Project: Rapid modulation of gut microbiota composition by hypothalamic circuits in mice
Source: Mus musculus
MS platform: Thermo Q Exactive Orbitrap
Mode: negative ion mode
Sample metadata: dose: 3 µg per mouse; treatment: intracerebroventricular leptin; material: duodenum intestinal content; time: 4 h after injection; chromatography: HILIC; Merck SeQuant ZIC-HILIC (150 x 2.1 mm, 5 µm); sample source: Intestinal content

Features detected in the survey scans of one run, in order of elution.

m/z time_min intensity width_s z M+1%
137.026 2.64 7.5e4 33 - -
403.198 2.64 6.9e4 46 - -
250.068 2.70 6.0e5 13 - -
318.113 2.70 1.3e5 16 - -
431.193 2.70 1.1e5 16 - -
293.078 2.75 3.3e5 10 - -
188.057 2.75 3.1e5 16 - -
419.229 2.75 2.1e5 16 - -
244.046 2.75 2.0e5 13 - -
128.041 2.75 1.7e5 13 - -
314.172 2.75 1.4e5 16 - -
160.843 2.75 1.4e5 29 - -
312.031 2.75 8.0e4 16 - -
164.013 2.80 6.2e5 16 - -
261.007 2.80 5.4e5 16 - -
308.098 2.80 5.0e5 16 1 15
257.078 2.80 4.7e5 13 - -
414.199 2.80 3.4e5 13 - -
191.032 2.80 2.9e5 13 - -
166.010 2.80 2.1e5 13 - -
138.057 2.80 2.0e5 19 - -
174.042 2.80 1.6e5 16 - -
162.840 2.80 1.4e5 26 - -
507.223 2.80 1.3e5 13 - -
195.070 2.80 1.2e5 16 - -
160.034 2.80 1.2e5 19 - -
477.195 2.80 1.2e5 13 - -
129.033 2.80 1.0e5 23 - -
287.008 2.80 8.9e4 13 - -
318.102 2.80 8.2e4 23 - -
135.021 2.80 6.1e4 62 - -
106.006 2.80 5.7e4 71 - -
289.086 2.86 4.2e5 13 - -
336.149 2.86 3.9e5 16 - -
175.026 2.86 3.5e5 13 - -
276.055 2.86 2.9e5 13 - -
443.192 2.86 2.9e5 13 - -
196.021 2.86 2.3e5 10 - -
320.117 2.86 2.3e5 13 - -
208.046 2.86 2.3e5 13 - -
401.182 2.86 2.3e5 13 - -
278.099 2.86 2.0e5 13 - -
429.177 2.86 1.4e5 29 - -
268.997 2.86 1.3e5 13 - -
134.896 2.86 1.0e5 46 - -
352.071 2.86 9.6e4 13 - -
386.193 2.86 9.0e4 26 - -
335.023 2.86 8.8e4 13 - -
322.133 2.86 7.1e4 13 - -
699.499 2.86 5.9e4 23 - -
158.992 2.86 4.7e4 65 - -
136.053 2.86 4.6e4 33 - -
110.026 2.86 3.8e4 26 - -
245.013 2.91 4.8e5 16 1 18
278.107 2.91 3.7e5 16 - -
210.057 2.91 2.8e5 13 - -
161.042 2.91 1.7e5 10 - -
163.048 2.91 1.6e5 13 - -
509.275 2.91 1.2e5 20 - -
348.047 2.91 1.2e5 13 - -
250.075 2.91 1.1e5 16 - -
201.089 2.91 9.0e4 13 - -
162.032 2.91 5.2e4 36 - -
152.000 2.91 4.9e4 33 - -
109.042 2.91 4.2e4 29 - -
133.993 2.97 6.1e5 13 - -
197.991 2.97 4.7e5 13 - -
103.005 2.97 3.2e5 23 - -
593.190 2.97 2.9e5 13 - -
273.109 2.97 2.0e5 13 - -
267.075 2.97 1.2e5 13 - -
222.027 2.97 6.5e4 33 - -
91.015 2.97 4.3e4 33 - -
111.976 3.02 3.4e5 13 - -
182.998 3.02 2.8e5 58 - -
303.003 3.02 2.6e5 13 - -
79.958 3.02 2.4e5 13 - -
224.804 3.02 2.3e5 13 - -
705.344 3.02 2.0e5 10 - -
624.254 3.02 2.0e5 10 - -
647.345 3.02 1.5e5 16 - -
80.966 3.02 1.3e5 20 - -
441.176 3.02 1.1e5 16 - -
182.924 3.02 5.1e4 16 - -
341.183 3.02 5.0e4 20 - -
229.087 3.02 4.1e4 33 - -
172.911 3.08 7.9e5 13 - -
193.036 3.08 2.1e5 16 - -
318.932 3.08 2.0e5 13 - -
485.221 3.08 1.6e5 16 - -
226.802 3.08 1.4e5 13 - -
150.993 3.08 8.3e4 81 - -
479.192 3.13 9.5e4 36 - -
485.156 3.13 7.7e4 16 - -
501.233 3.13 6.3e4 13 - -
182.983 3.18 3.7e5 59 - -
305.081 3.24 3.4e5 16 - -
373.173 3.24 2.8e5 13 - -
436.169 3.24 1.4e5 29 - -
223.065 3.29 8.0e5 16 - -
320.117 3.29 7.7e5 13 - -
364.180 3.29 5.6e5 13 - -
216.982 3.29 5.0e5 13 - -
128.070 3.29 4.7e5 16 - -
378.159 3.29 4.6e5 13 - -
66.010 3.29 4.0e5 65 - -
193.018 3.29 4.0e5 10 - -
302.136 3.29 3.9e5 16 - -
246.992 3.29 3.4e5 10 - -
122.977 3.29 2.7e5 16 - -
556.332 3.29 2.7e5 13 - -
190.019 3.29 2.0e5 19 - -
160.063 3.29 2.0e5 16 - -
429.213 3.29 1.8e5 19 - -
72.993 3.29 1.8e5 19 - -
284.060 3.29 1.7e5 10 - -
261.007 3.29 1.4e5 13 - -
139.005 3.29 1.3e5 23 - -
126.021 3.29 1.3e5 32 - -
128.321 3.29 1.3e5 10 - -
155.875 3.29 1.3e5 29 - -
136.993 3.29 1.1e5 16 - -
719.468 3.29 1.0e5 19 - -
125.000 3.29 9.5e4 19 - -
140.987 3.29 9.3e4 13 - -
191.021 3.29 9.1e4 16 - -
497.241 3.29 7.4e4 13 - -
175.062 3.29 6.3e4 16 - -
137.025 3.29 6.2e4 23 - -
182.923 3.29 6.1e4 101 - -
164.013 3.29 5.9e4 26 - -
173.047 3.29 5.7e4 29 - -
155.047 3.29 5.4e4 62 - -
120.903 3.29 4.9e4 36 - -
160.898 3.29 4.6e4 39 - -
218.013 3.35 8.3e5 10 - -
133.015 3.35 8.2e5 13 - -
695.468 3.35 8.0e5 16 1 36
531.299 3.35 7.0e5 13 - -
132.869 3.35 6.8e5 16 - -
545.278 3.35 6.7e5 10 - -
155.000 3.35 6.3e5 13 - -
164.987 3.35 6.0e5 13 - -
174.024 3.35 5.3e5 13 - -
220.963 3.35 5.3e5 13 - -
296.981 3.35 5.0e5 16 - -
554.316 3.35 5.0e5 13 - -
218.997 3.35 4.9e5 10 - -
508.328 3.35 4.7e5 13 - -
723.499 3.35 4.4e5 19 1 59
84.010 3.35 4.1e5 13 - -
444.207 3.35 4.1e5 10 - -
124.576 3.35 3.8e5 13 - -
210.008 3.35 3.7e5 10 - -
129.021 3.35 3.7e5 19 - -
134.896 3.35 3.5e5 16 - -
238.021 3.35 3.4e5 16 - -
318.102 3.35 3.4e5 13 - -
265.147 3.35 3.3e5 13 - -
339.055 3.35 3.2e5 13 - -
231.932 3.35 3.2e5 19 - -
310.932 3.35 3.1e5 13 - -
311.169 3.35 3.1e5 13 - -
133.052 3.35 2.9e5 16 - -
445.209 3.35 2.8e5 13 - -
527.268 3.35 2.7e5 16 - -
334.133 3.35 2.7e5 16 - -
325.184 3.35 2.7e5 16 - -
379.213 3.35 2.4e5 10 - -
393.195 3.35 2.3e5 13 - -
484.274 3.35 2.3e5 19 - -
529.283 3.35 2.2e5 13 - -
88.989 3.35 2.1e5 13 - -
144.925 3.35 2.1e5 94 - -
308.117 3.35 2.0e5 16 - -
406.154 3.35 2.0e5 13 - -
178.978 3.35 2.0e5 215 - -
404.175 3.35 2.0e5 19 - -
91.000 3.35 1.9e5 19 - -
107.995 3.35 1.9e5 13 - -
690.318 3.35 1.9e5 13 - -
63.993 3.35 1.9e5 13 - -
96.961 3.35 1.8e5 19 - -
128.019 3.35 1.8e5 13 - -
339.200 3.35 1.8e5 10 - -
79.956 3.35 1.7e5 13 - -
391.225 3.35 1.7e5 10 - -
633.366 3.35 1.7e5 13 - -
294.102 3.35 1.7e5 16 - -
225.044 3.35 1.6e5 13 - -
392.175 3.35 1.6e5 13 - -
84.944 3.35 1.5e5 16 - -
224.024 3.35 1.5e5 13 - -
374.165 3.35 1.5e5 10 - -
183.050 3.35 1.5e5 16 - -
183.006 3.35 1.4e5 68 - -
90.981 3.35 1.4e5 29 - -
100.005 3.35 1.4e5 19 - -
183.005 3.35 1.3e5 16 - -
166.016 3.35 1.3e5 29 - -
